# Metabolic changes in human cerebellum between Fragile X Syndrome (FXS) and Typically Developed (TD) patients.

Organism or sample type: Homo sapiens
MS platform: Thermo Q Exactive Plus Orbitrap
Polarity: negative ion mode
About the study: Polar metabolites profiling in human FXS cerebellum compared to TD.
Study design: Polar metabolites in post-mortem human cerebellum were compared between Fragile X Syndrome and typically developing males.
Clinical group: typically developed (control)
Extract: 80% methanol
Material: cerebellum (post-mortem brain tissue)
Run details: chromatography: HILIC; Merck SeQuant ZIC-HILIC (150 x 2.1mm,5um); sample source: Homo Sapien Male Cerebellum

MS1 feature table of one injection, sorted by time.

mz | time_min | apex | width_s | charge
91.930 | 4.94 | 3.3e4 | 29 | -
156.066 | 4.97 | 3.1e4 | 42 | -
187.062 | 4.99 | 5.2e4 | 12 | -
218.969 | 4.99 | 2.8e4 | 13 | -
199.097 | 4.99 | 2.7e4 | 17 | -
168.102 | 4.99 | 2.3e4 | 9 | -
110.043 | 4.99 | 2.3e4 | 10 | -
200.173 | 4.99 | 2.2e4 | 13 | -
116.932 | 5.01 | 3.2e4 | 26 | -
196.903 | 5.01 | 2.6e4 | 25 | -
272.820 | 5.01 | 2.5e4 | 20 | -
379.101 | 5.01 | 2.1e4 | 9 | -
296.931 | 5.01 | 2.0e4 | 22 | -
201.905 | 5.04 | 1.0e5 | 38 | -
197.005 | 5.04 | 5.7e4 | 23 | -
152.045 | 5.04 | 2.5e4 | 10 | -
346.119 | 5.04 | 1.1e5 | 13 | -
134.022 | 5.06 | 1.9e5 | 16 | -
92.024 | 5.06 | 1.7e5 | 22 | -
172.986 | 5.06 | 9.5e4 | 16 | -
208.961 | 5.06 | 6.0e4 | 17 | -
198.026 | 5.06 | 4.7e4 | 12 | -
319.934 | 5.06 | 3.2e4 | 12 | -
337.016 | 5.06 | 2.9e4 | 14 | -
271.070 | 5.06 | 2.6e4 | 7 | -
270.952 | 5.06 | 2.6e4 | 12 | -
183.102 | 5.06 | 2.5e4 | 13 | -
147.027 | 5.06 | 2.4e4 | 22 | -
235.956 | 5.07 | 1.5e5 | 10 | -
326.990 | 5.07 | 3.8e4 | 10 | -
160.060 | 5.09 | 1.3e5 | 13 | -
309.026 | 5.09 | 9.2e4 | 12 | -
315.034 | 5.09 | 8.8e4 | 13 | -
232.962 | 5.09 | 8.6e4 | 13 | -
256.846 | 5.09 | 3.9e4 | 23 | -
366.972 | 5.09 | 3.6e4 | 13 | -
97.028 | 5.09 | 3.6e4 | 14 | -
504.140 | 5.09 | 2.8e4 | 13 | 1
219.001 | 5.09 | 2.3e4 | 12 | -
331.008 | 5.09 | 3.9e4 | 13 | 1
75.007 | 5.11 | 1.3e5 | 144 | -
136.027 | 5.11 | 1.0e5 | 13 | -
162.957 | 5.11 | 5.1e4 | 99 | -
208.951 | 5.11 | 4.8e4 | 16 | -
236.955 | 5.11 | 4.4e4 | 13 | -
210.956 | 5.11 | 2.8e4 | 10 | -
463.029 | 5.11 | 2.7e4 | 9 | -
236.960 | 5.11 | 2.7e4 | 7 | -
451.073 | 5.11 | 2.7e4 | 10 | -
326.980 | 5.11 | 2.5e4 | 10 | -
200.173 | 5.11 | 2.1e4 | 7 | -
274.949 | 5.13 | 1.0e5 | 16 | -
298.963 | 5.13 | 7.5e4 | 15 | 1
328.016 | 5.13 | 5.0e4 | 194 | -
290.923 | 5.13 | 4.6e4 | 13 | -
235.983 | 5.13 | 2.7e4 | 13 | -
378.029 | 5.13 | 2.4e4 | 12 | -
209.959 | 5.13 | 2.3e4 | 12 | -
253.131 | 5.13 | 2.3e4 | 28 | -
244.130 | 5.16 | 3.0e4 | 23 | -
611.043 | 5.16 | 2.8e4 | 5 | -
221.012 | 5.16 | 2.7e4 | 12 | -
183.138 | 5.16 | 2.3e4 | 20 | -
262.819 | 5.16 | 2.2e4 | 14 | -
212.979 | 5.18 | 3.9e4 | 17 | -
603.784 | 5.18 | 3.5e4 | 8 | 2
324.075 | 5.18 | 3.4e4 | 21 | 1
151.039 | 5.18 | 3.2e4 | 19 | -
219.013 | 5.18 | 2.7e4 | 13 | -
116.034 | 5.18 | 2.7e4 | 35 | -
127.039 | 5.18 | 2.6e4 | 7 | -
410.162 | 5.18 | 2.3e4 | 38 | 1
252.941 | 5.18 | 2.1e4 | 13 | -
145.051 | 5.21 | 1.7e5 | 12 | -
187.041 | 5.21 | 1.0e5 | 9 | -
133.051 | 5.21 | 8.5e4 | 10 | -
171.946 | 5.21 | 6.7e4 | 13 | -
203.103 | 5.21 | 6.6e4 | 28 | -
107.024 | 5.21 | 5.6e4 | 10 | -
186.045 | 5.21 | 3.6e4 | 9 | -
146.962 | 5.21 | 2.2e4 | 12 | -
188.057 | 5.21 | 2.1e4 | 6 | -
71.012 | 5.23 | 8.8e4 | 25 | -
133.065 | 5.23 | 2.5e4 | 33 | -
611.545 | 5.23 | 2.1e4 | 6 | -
269.024 | 5.26 | 4.8e4 | 16 | -
186.022 | 5.26 | 4.6e4 | 10 | -
146.045 | 5.26 | 3.3e4 | 15 | -
99.007 | 5.26 | 3.2e4 | 4 | -
213.149 | 5.26 | 2.7e4 | 16 | -
226.083 | 5.26 | 2.6e4 | 10 | -
132.922 | 5.26 | 2.4e4 | 15 | -
303.029 | 5.26 | 2.2e4 | 13 | -
396.146 | 5.26 | 2.2e4 | 41 | -
122.032 | 5.26 | 2.2e4 | 13 | -
107.049 | 5.26 | 2.1e4 | 10 | -
217.879 | 5.26 | 2.1e4 | 9 | -
165.077 | 5.26 | 2.0e4 | 7 | -
100.932 | 5.28 | 1.7e5 | 13 | -
115.919 | 5.28 | 1.5e5 | 15 | -
230.012 | 5.28 | 8.4e4 | 7 | -
134.071 | 5.28 | 4.3e4 | 9 | -
177.077 | 5.28 | 4.2e4 | 10 | -
103.014 | 5.28 | 3.4e4 | 10 | -
219.991 | 5.28 | 3.2e4 | 30 | -
190.073 | 5.28 | 3.0e4 | 7 | -
139.006 | 5.28 | 2.4e4 | 16 | -
101.932 | 5.28 | 2.1e4 | 9 | -
133.040 | 5.28 | 2.0e4 | 6 | -
136.891 | 5.30 | 1.9e5 | 254 | -
90.932 | 5.30 | 1.5e5 | 20 | -
143.915 | 5.30 | 1.1e5 | 35 | -
248.007 | 5.30 | 6.3e4 | 12 | -
172.061 | 5.30 | 4.4e4 | 17 | -
250.003 | 5.30 | 2.9e4 | 10 | -
204.913 | 5.30 | 2.3e4 | 18 | -
217.853 | 5.30 | 2.1e4 | 12 | -
610.792 | 5.30 | 2.1e4 | 19 | -
317.102 | 5.33 | 5.2e4 | 9 | 1
206.013 | 5.33 | 4.0e4 | 10 | -
355.188 | 5.33 | 3.0e4 | 24 | -
111.044 | 5.33 | 2.6e4 | 17 | -
204.017 | 5.35 | 7.6e4 | 13 | -
130.094 | 5.35 | 4.4e4 | 9 | -
215.064 | 5.35 | 3.9e4 | 12 | -
207.138 | 5.35 | 2.7e4 | 36 | -
444.199 | 5.35 | 2.3e4 | 22 | -
132.090 | 5.35 | 2.2e4 | 10 | -
205.015 | 5.35 | 2.1e4 | 9 | -
150.001 | 5.35 | 2.0e4 | 12 | -
131.035 | 5.38 | 1.8e5 | 4 | -
134.035 | 5.38 | 1.8e5 | 7 | -
163.062 | 5.38 | 1.7e5 | 7 | -
82.028 | 5.38 | 1.6e5 | 6 | -
99.019 | 5.38 | 1.3e5 | 6 | -
130.040 | 5.38 | 1.3e5 | 9 | -
122.035 | 5.38 | 1.3e5 | 6 | -
159.066 | 5.38 | 1.2e5 | 7 | -
133.051 | 5.38 | 1.1e5 | 7 | -
124.050 | 5.38 | 1.1e5 | 6 | -
95.024 | 5.38 | 1.1e5 | 6 | -
162.066 | 5.38 | 9.7e4 | 6 | -
111.055 | 5.38 | 9.4e4 | 6 | -
118.040 | 5.38 | 9.2e4 | 9 | -
173.082 | 5.38 | 9.0e4 | 7 | -
175.062 | 5.38 | 8.9e4 | 9 | -
114.018 | 5.38 | 8.8e4 | 6 | -
138.066 | 5.38 | 8.8e4 | 6 | -
125.034 | 5.38 | 7.8e4 | 6 | -
108.019 | 5.38 | 7.2e4 | 6 | -
97.039 | 5.38 | 7.2e4 | 6 | -
198.078 | 5.38 | 6.9e4 | 6 | -
110.035 | 5.38 | 6.7e4 | 9 | -
146.071 | 5.38 | 6.2e4 | 6 | -
166.061 | 5.38 | 4.3e4 | 9 | -
201.077 | 5.38 | 3.7e4 | 20 | -
123.019 | 5.38 | 3.5e4 | 16 | -
100.003 | 5.38 | 3.0e4 | 10 | -
159.918 | 5.38 | 2.9e4 | 12 | -
151.050 | 5.38 | 2.9e4 | 9 | -
155.070 | 5.38 | 2.5e4 | 57 | -
119.024 | 5.38 | 2.4e4 | 6 | -
294.831 | 5.38 | 2.3e4 | 10 | -
183.102 | 5.38 | 2.2e4 | 10 | -
243.100 | 5.38 | 2.1e4 | 9 | -
94.028 | 5.40 | 2.9e4 | 19 | -
146.060 | 5.40 | 2.1e4 | 13 | -
124.000 | 5.40 | 2.0e4 | 6 | -
234.838 | 5.41 | 5.3e4 | 131 | -
244.897 | 5.41 | 2.3e4 | 7 | -
131.035 | 5.43 | 9.5e4 | 7 | -
162.913 | 5.43 | 5.8e4 | 15 | -
228.089 | 5.43 | 3.0e4 | 9 | -
273.076 | 5.43 | 2.9e4 | 29 | -
241.084 | 5.43 | 2.6e4 | 4 | -
230.104 | 5.43 | 2.5e4 | 7 | -
229.084 | 5.43 | 2.1e4 | 6 | -
243.899 | 5.43 | 3.8e4 | 6 | -
116.932 | 5.45 | 2.9e4 | 9 | -
169.086 | 5.45 | 2.8e4 | 6 | -
218.969 | 5.45 | 2.4e4 | 34 | -
184.097 | 5.47 | 6.4e4 | 15 | -
113.023 | 5.47 | 2.6e4 | 22 | -
110.974 | 5.47 | 2.4e4 | 26 | -
208.072 | 5.50 | 2.9e4 | 12 | -
116.923 | 5.50 | 2.8e4 | 9 | -
93.000 | 5.50 | 2.4e4 | 16 | -
127.039 | 5.50 | 2.2e4 | 15 | -
199.097 | 5.52 | 2.7e4 | 70 | -
99.007 | 5.52 | 2.6e4 | 13 | -
144.066 | 5.52 | 2.1e4 | 15 | -
196.072 | 5.55 | 5.8e4 | 15 | -
305.030 | 5.55 | 3.1e4 | 16 | -
201.113 | 5.55 | 2.3e4 | 22 | -
280.079 | 5.55 | 2.3e4 | 13 | -
99.044 | 5.55 | 2.1e4 | 10 | -
139.050 | 5.55 | 2.0e4 | 7 | -
143.034 | 5.57 | 2.9e4 | 28 | -
351.056 | 5.57 | 2.7e4 | 13 | -
116.923 | 5.57 | 2.7e4 | 7 | -
